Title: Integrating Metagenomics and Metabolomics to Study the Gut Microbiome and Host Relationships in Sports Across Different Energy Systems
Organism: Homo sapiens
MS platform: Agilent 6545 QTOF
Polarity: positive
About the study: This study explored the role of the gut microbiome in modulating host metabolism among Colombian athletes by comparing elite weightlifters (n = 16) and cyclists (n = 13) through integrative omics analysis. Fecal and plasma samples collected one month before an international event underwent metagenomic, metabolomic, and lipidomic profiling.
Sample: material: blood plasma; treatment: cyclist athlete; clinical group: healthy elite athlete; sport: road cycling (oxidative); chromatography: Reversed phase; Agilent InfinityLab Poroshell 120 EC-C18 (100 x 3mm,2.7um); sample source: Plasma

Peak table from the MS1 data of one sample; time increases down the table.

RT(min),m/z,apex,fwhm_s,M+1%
13.76,538.387,6.3e3,7,32
13.76,376.319,5.4e3,7,41
13.76,424.364,5.0e3,6,32
13.76,407.337,4.6e3,6,-
13.76,319.299,3.1e3,8,-
13.76,339.272,2.3e3,14,-
13.76,429.335,2.0e3,8,-
13.76,59.049,2.0e3,12,-
13.76,212.238,1.8e3,18,-
13.76,516.388,1.5e3,23,-
13.76,771.635,1.2e3,14,-
13.76,727.570,1.2e3,8,-
13.78,363.312,7.0e3,6,22
13.78,319.285,5.0e3,5,-
13.78,536.391,4.7e3,7,49
13.78,205.122,2.3e3,10,-
13.78,297.241,2.2e3,9,-
13.78,177.128,1.8e3,6,-
13.78,372.254,1.7e3,4,-
13.78,150.027,1.4e3,29,-
13.78,429.319,1.2e3,7,-
13.78,779.541,1.2e3,45,-
13.80,386.233,5.7e3,4,-
13.80,520.338,1.2e3,29,-
13.80,898.461,1.2e3,5,-
13.80,814.575,1.2e3,11,-
13.81,514.378,3.6e3,6,44
13.81,391.188,2.5e3,6,-
13.81,816.641,1.6e3,26,-
13.81,489.355,1.3e3,27,-
13.81,865.527,1.2e3,15,-
13.83,449.362,1.7e3,24,-
13.83,479.334,1.6e3,39,-
13.83,431.352,1.4e3,25,-
13.83,807.633,1.3e3,46,-
13.83,340.356,1.2e3,23,-
13.83,587.457,1.2e3,12,-
13.85,121.028,2.2e3,47,-
13.85,597.510,2.0e3,21,-
13.85,922.463,1.5e3,42,-
13.86,456.406,6.6e3,4,32
13.86,388.394,6.1e3,5,-
13.86,507.367,2.7e3,10,-
13.86,920.453,2.4e3,41,-
13.86,492.364,2.0e3,9,-
13.86,794.526,2.0e3,11,-
13.86,909.513,2.0e3,20,-
13.86,791.578,1.8e3,55,-
13.86,846.542,1.6e3,29,-
13.86,823.536,1.4e3,29,-
13.86,299.259,1.2e3,13,-
13.88,502.323,2.6e3,4,-
13.88,485.332,1.9e3,9,-
13.88,864.486,1.7e3,53,-
13.88,856.583,1.7e3,24,-
13.88,392.748,1.4e3,7,-
13.90,507.273,6.8e3,6,26
13.90,906.490,3.4e3,38,56
13.90,881.483,3.1e3,46,-
13.90,171.102,2.3e3,3,-
13.90,717.555,2.0e3,35,-
13.90,485.349,1.8e3,11,-
13.90,932.502,1.4e3,26,-
13.90,878.473,1.3e3,18,-
13.90,298.366,1.2e3,11,-
13.91,620.495,6.1e3,20,28
13.91,579.498,2.1e3,19,-
13.91,465.357,2.0e3,11,-
13.91,195.122,1.9e3,31,-
13.91,282.252,1.5e3,4,-
13.91,338.377,1.4e3,45,-
13.91,505.350,1.3e3,16,-
13.93,904.479,6.4e3,45,64
13.93,750.500,2.2e3,6,53
13.93,485.382,1.7e3,14,-
13.93,890.521,1.6e3,6,-
13.93,745.556,1.4e3,7,-
13.93,866.499,1.3e3,39,-
13.93,839.633,1.2e3,22,-
13.93,866.534,1.2e3,9,-
13.94,116.972,4.1e3,116,-
13.94,536.408,3.2e3,7,-
13.94,908.508,3.2e3,39,-
13.94,273.185,2.5e3,13,-
13.94,747.608,2.0e3,19,-
13.94,614.484,1.8e3,10,-
13.94,416.366,1.3e3,10,-
13.94,924.494,1.3e3,32,-
13.96,790.575,3.2e3,47,-
13.96,858.495,1.7e3,33,-
13.96,771.573,1.5e3,79,-
13.96,149.037,1.3e3,5,-
13.96,750.545,1.2e3,22,-
13.98,62.929,1.7e3,17,-
13.98,346.009,1.5e3,50,-
13.98,789.661,1.4e3,11,-
13.98,724.516,1.4e3,17,-
13.98,817.591,1.3e3,43,-
13.98,463.341,1.3e3,12,-
13.98,285.336,1.2e3,16,-
13.98,149.046,1.2e3,44,-
13.99,706.475,2.4e3,7,-
13.99,896.451,1.6e3,36,-
13.99,253.253,1.5e3,22,-
13.99,725.558,1.4e3,8,-
13.99,719.575,1.4e3,34,-
13.99,785.710,1.4e3,8,-
13.99,887.511,1.2e3,8,-
14.01,732.605,4.0e3,8,-
14.01,450.320,3.4e3,6,-
14.01,781.594,2.6e3,12,-
14.01,406.330,2.4e3,44,-
14.01,910.513,1.6e3,44,-
14.03,428.338,3.5e3,4,-
14.03,584.488,1.9e3,19,-
14.03,121.072,1.5e3,38,-
14.03,560.370,1.3e3,5,-
14.03,828.552,1.2e3,27,-
14.04,585.374,1.2e3,20,-
14.06,107.085,8.3e3,5,-
14.06,77.039,7.5e3,5,-
14.06,135.081,6.4e3,5,-
14.06,587.216,6.2e3,4,-
14.06,169.086,5.7e3,5,-
14.06,81.070,5.5e3,7,-
14.06,141.091,5.3e3,3,-
14.06,85.028,5.1e3,4,-
14.06,194.118,4.9e3,43,-
14.06,87.080,4.7e3,5,-
14.06,333.170,4.6e3,4,-
14.06,251.128,4.2e3,5,-
14.06,187.097,4.2e3,5,-
14.06,123.080,4.2e3,7,-
14.06,99.080,4.1e3,4,-
14.06,83.086,4.0e3,4,-
14.06,57.070,3.8e3,8,-
14.06,103.039,3.7e3,4,-
14.06,99.044,3.7e3,5,-
14.06,544.364,3.6e3,5,-
14.06,102.091,3.6e3,5,-
14.06,107.049,3.6e3,16,-
14.06,69.034,3.6e3,4,-
14.06,120.057,3.4e3,5,-
14.06,97.065,3.3e3,5,-
14.06,57.034,3.2e3,4,-
14.06,134.127,3.2e3,5,-
14.06,335.185,3.2e3,4,-
14.06,115.076,3.0e3,6,-
14.06,221.117,2.8e3,3,-
14.06,55.054,2.4e3,6,-
14.06,150.112,2.3e3,9,-
14.06,117.091,2.3e3,6,-
14.06,662.448,2.2e3,10,-
14.06,147.092,2.0e3,7,-
14.06,71.086,1.5e3,6,-
14.06,165.091,1.5e3,7,-
14.06,74.938,1.4e3,12,-
14.06,129.069,1.4e3,5,-
14.08,95.086,4.1e3,5,-
14.08,134.117,3.7e3,4,-
14.08,93.070,2.7e3,6,-
14.08,625.397,2.7e3,4,-
14.08,605.335,1.8e3,4,-
14.08,83.049,1.8e3,4,-
14.08,212.237,1.7e3,12,-
14.08,370.332,1.5e3,5,-
14.08,572.358,1.2e3,4,-
14.11,746.568,4.2e3,36,43
14.11,283.263,1.6e3,46,-
14.11,177.113,1.3e3,14,-
14.13,508.369,2.2e3,5,-
14.13,59.049,1.8e3,15,-
14.13,717.590,1.8e3,41,-
14.13,769.555,1.5e3,10,-
14.13,478.349,1.5e3,9,-
14.13,864.500,1.3e3,16,-
14.14,281.248,5.0e3,6,-
14.14,702.537,3.0e3,11,57
14.14,618.422,2.6e3,11,-
14.14,299.258,1.8e3,11,-
14.14,393.322,1.5e3,9,-
14.14,253.252,1.4e3,6,-
14.14,105.034,1.4e3,8,-
14.16,481.351,6.7e3,4,-
14.16,798.599,2.5e3,36,-
14.16,593.474,1.4e3,12,-
14.16,863.509,1.2e3,13,-
14.16,325.181,1.2e3,4,-
14.18,121.065,5.5e3,12,-
14.18,281.154,4.2e3,4,-
14.18,344.262,3.3e3,6,-
14.18,636.462,1.2e3,11,-
14.19,251.047,4.2e3,5,-
14.19,658.511,4.0e3,9,53
14.19,59.931,2.2e3,72,-
14.19,574.395,1.8e3,8,-
14.19,479.334,1.6e3,17,-
14.19,629.455,1.5e3,8,-
14.19,163.075,1.3e3,14,-
14.19,822.604,1.3e3,10,-
14.19,720.554,1.2e3,22,-
14.21,371.102,7.7e3,4,-
14.21,374.304,6.1e3,7,-
14.21,225.043,4.3e3,4,-
14.21,445.121,4.2e3,4,-
14.21,207.033,3.4e3,9,-
14.21,788.666,3.3e3,18,-
14.21,575.394,1.9e3,5,-
14.21,425.364,1.5e3,13,-
14.21,230.248,1.3e3,26,-
14.21,589.447,1.2e3,5,-
14.23,335.296,8.2e3,7,27
14.23,279.232,5.9e3,6,-
14.23,501.395,4.9e3,4,47
14.23,352.339,4.1e3,12,-
14.23,541.387,3.0e3,4,-
14.23,485.351,2.6e3,10,-
14.23,778.569,1.4e3,10,-
14.23,75.953,1.2e3,17,-
14.24,614.484,5.8e3,7,37
14.24,796.586,4.9e3,6,-
14.24,764.558,2.2e3,15,-
14.24,771.643,1.7e3,14,-
14.24,177.128,1.6e3,19,-
14.24,891.540,1.3e3,9,-
14.24,599.465,1.2e3,7,-
14.24,97.065,1.2e3,8,-
14.26,400.249,5.5e3,5,-
14.26,205.122,2.8e3,4,-
14.26,831.601,1.7e3,10,-
14.26,349.294,1.4e3,7,-
14.26,878.477,1.2e3,11,-
14.26,794.513,1.2e3,12,-
14.27,570.459,4.8e3,9,55
14.27,314.269,3.1e3,7,-
14.27,531.366,1.7e3,24,-
14.27,535.400,1.3e3,12,-
14.27,337.167,1.3e3,7,-
14.29,507.366,6.3e3,5,-
14.29,263.237,3.8e3,6,-
14.29,132.102,2.5e3,10,-
14.29,886.508,2.4e3,55,-
14.29,848.592,2.2e3,5,-
14.29,781.616,2.2e3,26,-
14.29,485.382,1.7e3,10,-
14.29,731.543,1.3e3,11,-
14.29,890.528,1.2e3,8,-
14.29,818.563,1.2e3,9,-
14.31,509.381,5.9e3,4,-
14.31,326.306,5.0e3,5,-
14.31,387.311,4.7e3,5,28
14.31,489.356,4.7e3,8,40
14.31,403.358,3.3e3,8,-
14.31,881.512,1.8e3,8,-
14.31,431.352,1.7e3,11,-
14.31,74.938,1.7e3,25,-
14.31,283.176,1.5e3,5,-
14.31,443.278,1.4e3,5,-
14.31,117.935,1.2e3,8,-
14.32,526.432,4.5e3,10,46
14.32,313.275,2.1e3,9,-
14.32,823.542,1.7e3,15,-
14.32,121.072,1.5e3,10,-
14.32,253.253,1.3e3,6,-
14.32,898.459,1.2e3,12,-
14.34,904.479,6.5e3,57,-
14.34,728.587,3.1e3,15,-
14.34,866.504,1.7e3,43,-
14.34,486.344,1.5e3,7,-
14.34,866.529,1.2e3,10,-
14.34,82.938,1.2e3,19,-
14.36,77.941,6.1e3,57,-
14.36,450.319,2.9e3,7,-
14.36,428.337,2.7e3,6,-
14.36,309.204,1.7e3,17,-
14.36,524.453,1.7e3,12,-
14.36,925.489,1.5e3,34,-
14.36,512.417,1.2e3,4,-
14.37,482.406,5.3e3,9,31
14.37,620.495,4.0e3,30,32
14.37,597.510,1.8e3,30,-
14.37,800.542,1.6e3,41,-
14.37,907.517,1.5e3,7,-
14.37,878.463,1.2e3,9,85
14.37,520.338,1.2e3,14,-
14.37,776.570,1.2e3,13,-
14.39,562.424,2.7e3,7,-
14.39,568.428,2.7e3,19,58
14.39,572.452,1.5e3,12,-
14.39,533.384,1.4e3,7,-
14.39,513.356,1.3e3,7,-
14.39,948.482,1.3e3,12,-
14.39,288.253,1.2e3,4,-
14.41,337.201,4.2e3,5,-
14.41,820.619,3.4e3,21,47
14.41,438.380,2.6e3,9,-
14.41,367.190,2.1e3,4,-
14.41,617.475,1.5e3,25,-
14.41,468.387,1.5e3,40,-
14.41,826.559,1.5e3,8,-
14.41,580.502,1.4e3,13,-
14.41,611.366,1.4e3,37,-
14.41,791.626,1.3e3,11,-
14.41,559.399,1.3e3,9,-
14.42,326.163,4.3e3,5,-
14.42,781.618,2.9e3,8,-
14.42,920.456,2.5e3,57,-
14.42,239.149,2.1e3,13,-
14.42,771.574,2.0e3,15,-
14.42,149.095,1.4e3,5,-
14.42,824.614,1.4e3,22,-
14.42,829.556,1.2e3,17,-
14.44,121.028,3.9e3,5,-
14.44,195.122,2.9e3,8,-
14.44,467.373,2.5e3,7,-
14.44,449.363,2.2e3,16,-
14.44,744.645,2.2e3,13,-
14.44,115.964,2.1e3,50,-
14.44,283.263,1.5e3,15,-
14.44,887.518,1.3e3,21,-
14.44,916.522,1.3e3,13,-
14.46,420.215,7.4e3,4,25
14.46,547.520,4.9e3,20,49
14.46,587.513,2.4e3,20,-
14.46,885.502,1.9e3,106,-
14.46,337.168,1.4e3,9,-
14.47,355.070,4.9e3,4,-
14.47,587.425,3.3e3,11,38
14.47,889.528,1.9e3,61,-
14.47,102.955,1.6e3,99,-
14.47,757.669,1.5e3,11,-
14.47,818.562,1.2e3,5,-
14.49,716.518,5.1e3,6,46
14.49,905.481,4.4e3,59,-
14.49,921.456,1.8e3,55,-
14.49,726.558,1.5e3,7,-
14.49,393.321,1.4e3,10,-
14.49,512.415,1.3e3,30,-
14.49,912.516,1.2e3,21,-
14.51,100.957,7.1e3,135,-
14.51,788.668,4.5e3,13,-
14.51,891.531,1.6e3,18,-
14.51,897.456,1.5e3,41,-
14.51,878.463,1.4e3,4,-
14.51,533.457,1.2e3,18,-
14.52,509.382,8.2e3,5,-
14.52,573.450,2.5e3,10,-
14.52,565.411,2.4e3,15,76
14.52,861.501,1.8e3,78,-
14.52,121.040,1.7e3,26,-
14.52,774.560,1.3e3,9,-
14.52,864.516,1.3e3,9,-
14.52,299.258,1.3e3,8,-
14.52,748.532,1.3e3,15,-
14.52,75.954,1.2e3,18,-
14.54,533.383,1.8e3,26,-
14.54,755.595,1.6e3,7,-
14.54,599.464,1.3e3,14,-
14.54,475.378,1.2e3,7,-
14.56,447.347,2.6e3,65,-
14.56,129.018,2.3e3,51,-
14.56,890.523,2.0e3,43,-
14.56,383.204,1.7e3,60,-
14.56,793.554,1.5e3,7,-
14.56,863.504,1.5e3,17,-
14.56,575.504,1.5e3,8,-
14.56,689.561,1.5e3,15,-
14.56,751.569,1.2e3,7,-
14.57,672.490,7.2e3,5,39
14.57,552.403,4.0e3,4,-
14.57,551.468,1.7e3,27,-
14.57,222.113,1.6e3,9,-
14.57,880.528,1.2e3,6,-
14.59,507.273,3.8e3,4,-
14.59,834.654,3.6e3,9,-
14.59,543.399,3.4e3,10,51
14.59,684.563,2.7e3,17,-
14.59,822.595,1.7e3,25,-
14.59,972.474,1.3e3,4,-
14.59,944.470,1.2e3,15,-
14.59,720.553,1.2e3,11,-
14.60,321.316,1.4e3,14,-
14.62,336.326,6.5e3,11,28
14.62,390.314,3.7e3,9,-
14.62,412.295,2.3e3,6,-
14.62,865.521,1.6e3,41,-
14.62,97.101,1.6e3,18,-
14.62,855.584,1.5e3,8,-
14.62,840.488,1.4e3,49,-
14.62,568.479,1.4e3,20,-
14.62,376.319,1.3e3,8,-
14.62,826.571,1.2e3,4,-
14.64,572.454,8.4e3,5,-
14.64,573.455,6.5e3,5,24
14.64,628.465,6.3e3,5,50
14.64,521.386,3.0e3,9,61
14.64,374.303,2.5e3,17,-
14.64,835.663,2.1e3,23,-
14.65,922.465,1.6e3,54,-
14.65,559.398,1.4e3,4,-
